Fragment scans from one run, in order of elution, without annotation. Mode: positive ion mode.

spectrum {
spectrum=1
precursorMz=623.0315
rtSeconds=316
ProductMz       int
  289.942        83
  291.937        44
  331.952       114
  351.958        96
  353.953        44
  393.968       225
  413.974       156
  415.971       133
  455.986       190
  457.980        60
  475.991       238
  477.988       399
  478.986        45
  540.004       993
  541.007       128
  558.016       350
  559.017        44
  623.031      1000
}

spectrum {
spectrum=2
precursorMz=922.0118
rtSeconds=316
ProductMz       int
  172.941        21
  190.950        57
  208.964        20
  213.969        29
  288.920        19
  305.115        20
  311.123        49
  323.114        22
  341.129       158
  342.135        24
  343.127        16
  359.136        50
  360.144        20
  364.140        20
  509.318        34
  677.977        14
  789.984        24
  922.011      1000
}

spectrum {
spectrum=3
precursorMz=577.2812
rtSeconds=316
ProductMz       int
  142.937       474
  160.995        46
  311.126      1000
  312.126       137
  313.130        62
}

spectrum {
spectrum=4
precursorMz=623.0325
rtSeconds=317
ProductMz       int
  269.937        52
  289.942        70
  329.957        48
  331.952       114
  351.958        89
  393.969       231
  395.965        46
  413.976       156
  415.972       131
  455.986       196
  457.981        71
  475.992       223
  477.988       412
  478.983        45
  540.004      1000
  541.006       114
  558.016       326
  623.030       875
}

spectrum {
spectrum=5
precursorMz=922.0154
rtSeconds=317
ProductMz       int
  190.953       102
  191.959        19
  208.952        21
  213.972        43
  311.126        56
  323.102        41
  324.123        20
  341.129       214
  342.124        44
  343.115        19
  359.136        88
  360.143        35
  421.086        22
  492.329        19
  527.340        23
  677.972        26
  789.951        23
  922.013      1000
}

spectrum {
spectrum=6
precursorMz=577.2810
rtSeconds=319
ProductMz       int
  142.937       252
  144.941        49
  311.125      1000
  312.131       174
  329.131        71
}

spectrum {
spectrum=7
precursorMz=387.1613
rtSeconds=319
ProductMz       int
  136.922       302
  154.933       230
  172.946       248
  190.953      1000
  192.949        72
  195.959        43
  208.965       266
  213.970        62
  261.181        59
  305.103        56
  323.124        89
  341.132       220
  359.137        67
  360.139        54
}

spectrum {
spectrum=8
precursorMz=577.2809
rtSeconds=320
ProductMz       int
  142.938       228
  311.125      1000
  312.134       128
}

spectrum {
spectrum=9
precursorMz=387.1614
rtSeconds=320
ProductMz       int
  105.072        55
  133.103        53
  136.902        49
  136.921       350
  145.104        40
  154.932       302
  172.944       315
  174.958        53
  190.953      1000
  208.962       316
  261.171        59
  305.107        78
  323.118       103
  325.109        40
  341.130       375
  344.884        62
  359.140       122
  377.165        45
}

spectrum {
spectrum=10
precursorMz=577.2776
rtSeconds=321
ProductMz       int
  142.939       262
  311.123      1000
  312.131       145
  313.127        71
}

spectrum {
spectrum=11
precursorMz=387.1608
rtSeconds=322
ProductMz       int
  120.927        52
  136.922       342
  154.931       195
  156.927        44
  172.943       219
  174.941        40
  190.952      1000
  192.946        52
  208.963       190
  261.174       112
  264.921        48
  305.111        42
  323.119        76
  341.130       322
  344.872        51
  359.138       147
}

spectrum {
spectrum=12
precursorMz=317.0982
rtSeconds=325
ProductMz       int
  139.074        59
  165.066        55
  172.117        63
  174.089       162
  177.055        80
  197.097       432
  202.094        74
  225.088       160
  255.021        63
  261.037        79
  270.126        73
  270.255        62
  279.103        80
  301.067        55
  317.098      1000
}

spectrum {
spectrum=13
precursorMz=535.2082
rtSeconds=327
ProductMz       int
  279.097      1000
  280.103       163
  533.270       256
}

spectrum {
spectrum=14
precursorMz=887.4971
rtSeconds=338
ProductMz       int
  133.100       241
  145.047       174
  149.095       142
  163.063       184
  175.151       143
  183.114       159
  273.161       287
  311.183       195
  327.206       231
  339.209       245
  393.256      1000
  394.258       239
  535.290       168
  545.375       397
  546.375       151
  563.388       481
  564.388       213
  887.498       440
}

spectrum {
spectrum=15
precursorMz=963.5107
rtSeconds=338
ProductMz       int
  173.049        47
  178.095        45
  258.197        59
  327.164        63
  342.212        48
  351.243        52
  394.246        51
  419.038        58
  447.176        47
  535.294        82
  536.280        61
  659.333        51
  683.148        50
  857.142        50
  857.464        61
  864.078        56
  889.516        48
  963.506      1000
}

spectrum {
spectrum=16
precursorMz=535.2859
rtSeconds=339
ProductMz       int
  104.107       498
  132.101       182
  167.020        20
  178.106       114
  279.100        30
  333.326        23
  376.315        70
  377.331        21
  394.330        43
  535.284      1000
}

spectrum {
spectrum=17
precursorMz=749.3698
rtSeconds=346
ProductMz       int
  143.088        37
  201.120        31
  268.187        37
  295.120        38
  348.088        31
  400.220        30
  466.313        36
  470.947        34
  511.063        36
  568.124        36
  587.205        30
  587.311       120
  588.313        51
  597.322        33
  601.986        28
  628.049        43
  645.033        31
  749.368      1000
}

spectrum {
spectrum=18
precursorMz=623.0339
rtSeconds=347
ProductMz       int
  125.991        55
  289.939        72
  331.951       138
  351.956        95
  353.952        51
  393.966       256
  413.972       141
  415.970       148
  455.983       193
  457.979        77
  475.989       249
  477.986       408
  478.980        50
  540.003      1000
  541.007       122
  558.013       329
  559.019        61
  623.028       813
}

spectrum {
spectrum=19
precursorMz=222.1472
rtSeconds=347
ProductMz       int
  120.042       298
  137.044      1000
  138.050       100
  152.068       478
  153.075        61
}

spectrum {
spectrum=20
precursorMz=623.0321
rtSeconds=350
ProductMz       int
  289.943        92
  291.938        46
  331.953        98
  351.960        72
  393.970       191
  395.965        57
  413.977       152
  415.969       137
  455.987       196
  457.984        53
  475.993       215
  477.990       399
  540.005      1000
  541.009       143
  558.017       335
  559.020        50
  623.032       918
}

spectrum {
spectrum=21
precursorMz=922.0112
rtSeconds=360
ProductMz       int
  185.090        49
  191.146        40
  262.086        49
  310.104        62
  415.138        52
  463.287        43
  481.264        52
  497.060        64
  525.251        55
  525.294       168
  526.267        55
  544.348        66
  562.381        54
  569.403        45
  639.330        58
  660.492        43
  678.938        43
  922.022      1000
}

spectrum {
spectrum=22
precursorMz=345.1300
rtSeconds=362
ProductMz       int
  149.023      1000
  150.027        64
  245.082        70
  303.083       812
  304.082       148
  345.129       268
}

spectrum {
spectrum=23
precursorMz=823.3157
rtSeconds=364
ProductMz       int
  113.060       259
  114.114        22
  145.104        23
  174.097        22
  185.186        24
  191.110        24
  253.061        25
  334.954        28
  365.128        27
  377.097        24
  679.268        53
  697.227        24
  711.250        47
  751.294       208
  752.296        91
  753.297        29
  820.527        25
  823.319      1000
}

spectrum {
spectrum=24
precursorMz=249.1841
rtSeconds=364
ProductMz       int
  124.090       146
  137.061       177
  148.082       114
  149.024        68
  149.088        57
  177.093        50
  188.092        61
  193.122      1000
  194.125       173
  195.104        58
  219.016        58
  225.015        60
  245.101        48
  247.253        55
  249.183       291
}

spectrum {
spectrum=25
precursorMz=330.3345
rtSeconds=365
ProductMz       int
  105.069        46
  109.067        45
  149.097        45
  173.009        62
  188.975        47
  190.948        50
  210.916        50
  250.054        63
  312.321       206
  313.122        46
  313.335        60
  330.334      1000
}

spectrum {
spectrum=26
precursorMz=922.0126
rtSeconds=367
ProductMz       int
  173.096        41
  184.079        68
  219.158        38
  223.115        45
  253.035        40
  279.191        42
  339.144       155
  426.217        40
  441.162        48
  471.103        50
  487.216        45
  522.317        48
  523.193        41
  543.140        46
  769.953        38
  789.963        53
  879.137        40
  922.007      1000
}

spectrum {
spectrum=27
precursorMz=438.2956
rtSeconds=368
ProductMz       int
  155.012        43
  266.284      1000
  267.290       213
  268.292        47
  284.296       295
  364.266        73
}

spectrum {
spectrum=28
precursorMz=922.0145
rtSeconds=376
ProductMz       int
  270.978        33
  331.173        34
  365.090        42
  365.132       138
  435.038        43
  435.226        33
  468.964        40
  529.069        43
  552.917        32
  561.028        33
  592.286        38
  596.200        60
  621.195        36
  677.958        60
  686.345        34
  922.012      1000
}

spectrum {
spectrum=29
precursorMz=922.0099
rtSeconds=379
ProductMz       int
  236.865        60
  309.180        49
  324.771        49
  365.133        77
  397.199        61
  512.189        46
  579.159        50
  611.300        57
  671.365        48
  672.344        91
  673.360        61
  789.994        82
  799.304        46
  922.004      1000
}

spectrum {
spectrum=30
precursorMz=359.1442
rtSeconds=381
ProductMz       int
  149.023       173
  150.027         8
  245.075        14
  247.018        12
  297.062         9
  303.083       168
  304.083        45
  359.144      1000
}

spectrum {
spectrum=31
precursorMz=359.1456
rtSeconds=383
ProductMz       int
  149.021       219
  150.024        17
  165.042        12
  245.077        37
  247.021        11
  297.064        15
  303.086       269
  304.090        30
  359.151      1000
}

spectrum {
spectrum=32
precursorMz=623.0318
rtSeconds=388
ProductMz       int
  287.947        52
  289.942        82
  331.951       144
  333.946        52
  351.958        82
  393.970       219
  395.964        49
  413.975       169
  415.971       167
  455.986       211
  457.982        80
  475.992       218
  477.988       389
  478.987        75
  540.006      1000
  541.010       103
  558.015       310
  623.032       860
}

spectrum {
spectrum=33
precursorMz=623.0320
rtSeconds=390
ProductMz       int
  125.992        55
  184.074        66
  269.935        63
  289.941        76
  290.929        50
  331.952       121
  351.959        97
  393.968       213
  413.974       142
  415.972       152
  455.986       230
  457.982        58
  475.993       235
  477.988       408
  540.006      1000
  541.005       129
  558.015       363
  623.031       908
}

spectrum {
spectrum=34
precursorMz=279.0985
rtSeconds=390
ProductMz       int
  105.073        44
  121.032       103
  149.023      1000
  150.028       108
  178.121        43
}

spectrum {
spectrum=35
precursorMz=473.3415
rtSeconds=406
ProductMz       int
  123.097        30
  142.942        48
  144.089        33
  231.075        35
  238.080        38
  241.095        32
  251.050        35
  252.037        31
  286.980        35
  302.186        32
  347.312        37
  350.165        38
  361.246        35
  372.024        31
  396.253        30
  471.184        34
  471.232       113
  473.343      1000
}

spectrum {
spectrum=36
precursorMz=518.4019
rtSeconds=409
ProductMz       int
  104.106      1000
  132.101       292
  133.103        56
  234.151       103
  518.409       854
}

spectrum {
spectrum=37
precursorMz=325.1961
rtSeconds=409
ProductMz       int
  123.083        46
  133.105        47
  134.995        43
  135.074        44
  183.962        51
  184.209        51
  186.189        42
  186.220       264
  205.197        82
  213.042        55
  269.136       152
  323.134        42
  325.197      1000
}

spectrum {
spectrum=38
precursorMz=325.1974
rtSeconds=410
ProductMz       int
  146.979        60
  149.059        52
  167.970        68
  184.204        92
  186.221       179
  220.089        66
  220.904        50
  221.122        52
  227.110        65
  255.127        55
  265.098        59
  269.130       105
  325.196      1000
}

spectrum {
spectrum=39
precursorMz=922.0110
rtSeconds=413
ProductMz       int
  165.029        46
  201.134        64
  301.147        82
  425.221        58
  492.279        47
  495.066        53
  522.179        51
  587.198        59
  677.955        68
  686.368        73
  922.020      1000
}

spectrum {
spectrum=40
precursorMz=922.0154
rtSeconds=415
ProductMz       int
  140.066        41
  250.139        39
  255.066        40
  281.135        45
  301.138       166
  321.950        38
  374.189        34
  388.700        36
  426.264        42
  523.277        37
  922.011      1000
}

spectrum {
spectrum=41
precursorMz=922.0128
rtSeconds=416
ProductMz       int
  184.069       101
  257.085        62
  301.137        85
  316.025        64
  397.120        49
  441.222        52
  456.253        52
  465.246        60
  503.744        51
  644.018        52
  789.991        49
  790.998        51
  806.205        49
  834.464        59
  922.011      1000
}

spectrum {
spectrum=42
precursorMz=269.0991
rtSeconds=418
ProductMz       int
  184.034        49
  197.041        66
  212.026        42
  213.035       498
  214.039       111
  225.035       106
  225.081        45
  226.039        67
  227.050        49
  239.051        48
  240.061       143
  241.066       982
  242.069       216
  243.055        41
  254.068        43
  255.072        49
  269.098      1000
}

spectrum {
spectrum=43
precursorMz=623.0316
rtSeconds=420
ProductMz       int
  289.944        68
  291.941        41
  331.955       122
  351.959        91
  353.955        59
  393.970       198
  413.976       146
  415.972       141
  455.988       166
  457.981        47
  475.994       208
  477.990       331
  478.988        53
  540.007      1000
  541.010       116
  558.017       324
  559.019        41
  623.031       893
}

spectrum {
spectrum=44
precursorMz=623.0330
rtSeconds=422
ProductMz       int
  289.942        61
  290.927        45
  329.954        48
  331.952       124
  351.958       103
  353.955        66
  393.970       207
  413.977       170
  415.972       132
  455.984       210
  457.981        48
  475.992       193
  477.988       379
  478.993        54
  540.005      1000
  541.007       152
  558.015       356
  623.031       990
}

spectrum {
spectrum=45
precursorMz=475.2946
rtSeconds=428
ProductMz       int
  251.047      1000
  252.053        76
  307.109       802
  308.113       168
  363.174       575
  364.177       125
  419.245        66
}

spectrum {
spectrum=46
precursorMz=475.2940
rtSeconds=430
ProductMz       int
  251.046      1000
  252.054        61
  269.057        46
  307.108       565
  308.117       100
  363.170       579
  364.168       137
}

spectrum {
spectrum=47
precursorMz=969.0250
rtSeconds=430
ProductMz       int
  225.112        42
  333.240        66
  359.262        48
  553.331        72
  653.285       112
  653.344      1000
  654.344       436
  655.368       113
  656.354        49
}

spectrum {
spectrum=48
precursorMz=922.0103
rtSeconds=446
ProductMz       int
  291.114        64
  293.093        48
  372.005        49
  491.216        51
  549.365        51
  653.343       107
  654.348        51
  670.319        49
  922.001      1000
}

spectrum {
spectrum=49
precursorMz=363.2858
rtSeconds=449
ProductMz       int
  123.082       105
  133.103        51
  179.144      1000
  180.148       132
  263.195        42
  331.273        45
  363.290       197
}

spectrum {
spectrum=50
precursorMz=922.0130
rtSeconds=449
ProductMz       int
  132.084        53
  132.103        65
  137.134        78
  174.110        80
  184.072       192
  285.125        64
  291.170        61
  306.874        58
  323.114        58
  349.158        54
  374.791        55
  388.381        55
  480.806        69
  653.346        78
  654.320        66
  890.603        60
  922.011      1000
}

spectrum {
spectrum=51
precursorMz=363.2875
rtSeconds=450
ProductMz       int
  121.103        66
  123.081       426
  124.080        46
  137.102        58
  149.131        71
  175.147        60
  177.122        40
  179.143      1000
  180.146       109
  193.161        58
  275.196        57
  295.227        42
  307.225       168
  331.269        57
  363.288       454
}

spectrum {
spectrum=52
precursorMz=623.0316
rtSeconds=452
ProductMz       int
  269.936        48
  287.944        50
  289.940        72
  331.953       140
  351.961        90
  373.962        61
  393.970       230
  395.968        56
  413.975       155
  415.972       151
  455.985       168
  457.981        80
  475.994       261
  477.990       352
  540.006      1000
  541.008       140
  558.018       254
  623.033       902
}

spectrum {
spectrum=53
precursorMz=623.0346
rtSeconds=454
ProductMz       int
  289.942        56
  329.961        57
  331.954       146
  333.945        51
  351.960        93
  353.956        56
  373.967        67
  393.970       268
  413.977       146
  415.975       177
  455.988       196
  457.982        80
  475.996       227
  477.989       431
  540.007      1000
  541.013       132
  558.018       313
  623.033       867
}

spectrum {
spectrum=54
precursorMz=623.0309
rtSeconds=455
ProductMz       int
  289.946        85
  291.938        73
  331.955       155
  333.953        65
  351.962       111
  353.958        60
  393.973       276
  395.969        58
  413.980       196
  415.975       155
  455.990       195
  457.991        76
  475.996       241
  477.993       445
  540.010      1000
  541.012       134
  558.020       341
  623.035       818
}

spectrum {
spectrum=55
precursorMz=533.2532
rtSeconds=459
ProductMz       int
  132.993        44
  221.046        54
  471.167        56
  471.256        68
  486.216        64
  487.226        83
  489.265       101
  500.217       165
  501.221        61
  504.252        64
  505.258       155
  515.169       131
  515.239      1000
  516.240       510
  517.230        94
  518.233        78
  519.225        44
  533.247       658
}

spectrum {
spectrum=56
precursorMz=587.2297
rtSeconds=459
ProductMz       int
  121.100        53
  123.045        68
  179.978        59
  266.164        63
  317.040        56
  456.216        67
  472.210        55
  475.984        65
  483.216       171
  484.226        91
  496.180        64
  511.218       291
  527.219        97
  543.228       216
  544.234        61
  544.307        64
  558.014       115
  587.229      1000
}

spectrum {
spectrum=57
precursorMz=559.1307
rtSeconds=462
ProductMz       int
  159.115        31
  223.061        45
  225.053        64
  226.046        63
  227.031        47
  228.036        29
  285.015        30
  286.010        41
  287.010       113
  299.059        67
  300.063        35
  301.058        78
  301.211        43
  302.054        40
  355.079        35
  357.064       107
  360.037        30
  559.128      1000
}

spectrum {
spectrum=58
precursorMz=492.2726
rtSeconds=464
ProductMz       int
  164.070       317
  165.076        45
  234.111        67
  234.148      1000
  235.154       231
}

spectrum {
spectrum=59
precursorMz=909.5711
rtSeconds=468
ProductMz       int
   98.987        27
  184.071       278
  185.083        28
  253.152        30
  332.268        34
  441.226        55
  459.263        56
  459.310       410
  460.255        37
  460.313       109
  473.253       125
  474.253        32
  501.239        98
  581.527        28
  681.412        31
  849.550        91
  850.552        46
  909.577      1000
}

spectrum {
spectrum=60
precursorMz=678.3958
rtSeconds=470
ProductMz       int
  141.078        52
  169.057        53
  198.022        55
  199.115        63
  209.119        62
  268.084        47
  298.235        56
  309.075        52
  335.255        49
  351.276        53
  365.264        52
  519.892        56
  534.491        48
  675.368        46
  678.397      1000
}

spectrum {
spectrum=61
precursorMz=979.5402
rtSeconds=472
ProductMz       int
  119.087         7
  201.163         6
  285.220         7
  331.225        16
  332.232        13
  359.255         9
  360.261         8
  405.138        10
  515.260         6
  677.314       105
  678.315        43
  705.347        71
  706.350        44
  707.347         9
  817.489        18
  818.492        10
  819.497         7
  979.541      1000
}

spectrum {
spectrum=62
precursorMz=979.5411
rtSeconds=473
ProductMz       int
  331.228        13
  332.226         8
  347.093         9
  359.257        14
  360.260         8
  405.137        14
  515.262         8
  543.294         6
  677.315       108
  678.318        41
  679.312         6
  705.347        66
  706.348        32
  707.350         8
  817.492        23
  818.492        11
  979.541      1000
}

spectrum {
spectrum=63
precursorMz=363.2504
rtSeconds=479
ProductMz       int
  135.118        44
  148.994        56
  149.023      1000
  167.027        71
  185.033        59
  185.057       198
  203.063       121
  226.086        50
  229.193        41
  243.098        59
  273.159        52
  361.226        64
}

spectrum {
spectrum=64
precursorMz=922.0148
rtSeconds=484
ProductMz       int
  104.108        59
  163.038        63
  184.118        70
  233.178        53
  277.187        49
  284.811       118
  313.270        70
  314.961        48
  332.249        49
  341.210        49
  403.122        55
  415.004        65
  536.263        68
  543.315        52
  791.231        60
  865.598        63
  922.019      1000
}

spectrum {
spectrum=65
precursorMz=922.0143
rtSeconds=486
ProductMz       int
  184.071       107
  224.104        70
  281.137        72
  353.092        61
  385.129        67
  406.766        54
  407.164        62
  605.487        55
  765.459        66
  789.982        77
  922.010      1000
}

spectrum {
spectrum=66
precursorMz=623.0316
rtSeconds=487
ProductMz       int
  289.936       120
  290.931        59
  291.935        90
  331.951       137
  349.964        61
  351.956       110
  373.964        60
  393.968       268
  413.972       192
  415.965       160
  455.982       225
  457.978        71
  475.987       204
  477.985       405
  539.999      1000
  541.008       149
  558.010       382
  623.026       960
}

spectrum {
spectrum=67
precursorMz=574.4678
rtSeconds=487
ProductMz       int
  104.106       829
  132.101       298
  572.029        33
  574.469      1000
}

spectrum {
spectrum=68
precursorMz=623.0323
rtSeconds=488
ProductMz       int
  245.937        61
  289.942        66
  331.953       166
  351.956        69
  352.944        62
  353.954        87
  373.964        69
  393.971       271
  413.977       186
  415.972       129
  455.986       194
  457.983        65
  475.991       236
  477.986       401
  540.004      1000
  541.002       134
  558.013       284
  623.031       781
}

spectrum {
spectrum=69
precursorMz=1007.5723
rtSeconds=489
ProductMz       int
  161.090         8
  171.114        11
  185.133        15
  195.112        12
  201.164        11
  203.139        10
  215.141        12
  267.202        11
  359.261        24
  360.257        24
  543.292        14
  611.370         8
  705.348       186
  706.349        82
  707.335        23
  845.471        11
  846.527        14
 1007.574      1000
}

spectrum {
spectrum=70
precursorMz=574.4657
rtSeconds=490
ProductMz       int
  104.107       831
  105.106        41
  132.101       262
  169.088        34
  181.081        34
  222.090        44
  574.472      1000
}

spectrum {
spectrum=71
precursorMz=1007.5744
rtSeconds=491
ProductMz       int
  149.091        13
  178.897        14
  202.164        14
  285.222        13
  333.236        14
  347.103        16
  359.256        21
  360.264        23
  679.327        51
  680.334        27
  705.342        89
  706.340        69
  707.354        18
  731.375        49
  732.355        22
  845.524        22
  846.537        15
 1007.578      1000
}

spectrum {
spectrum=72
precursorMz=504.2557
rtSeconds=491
ProductMz       int
  238.070        48
  253.104      1000
  254.108       131
  255.100        65
  266.111       207
  267.115        51
  283.115       177
  416.166       289
  417.164        65
  418.165        41
  434.172        65
  486.243       198
  487.243        61
}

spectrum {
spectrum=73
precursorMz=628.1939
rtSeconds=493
ProductMz       int
  167.056       262
  223.062       825
  224.063       265
  225.043       476
  226.048       133
  281.050       129
  285.008       714
  286.009       213
  287.009       104
  299.060       800
  300.060       173
  301.059       271
  355.068      1000
  356.066       386
  357.066       138
  359.025       364
  360.032       107
  429.086       115
}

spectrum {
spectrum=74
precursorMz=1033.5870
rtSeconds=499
ProductMz       int
  131.067        11
  145.102        13
  163.150        11
  237.156        11
  267.210        12
  360.262        16
  365.106        12
  385.271        30
  386.273        35
  705.342        56
  706.358        24
  731.362        97
  732.314        12
  732.364        37
  733.372        13
  871.530        24
  872.537        17
 1033.586      1000
}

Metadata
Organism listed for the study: Coral
Mass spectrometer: Q Exactive
Dataset: Coral Organelles
Tags: Coral, non-targted metabolomics
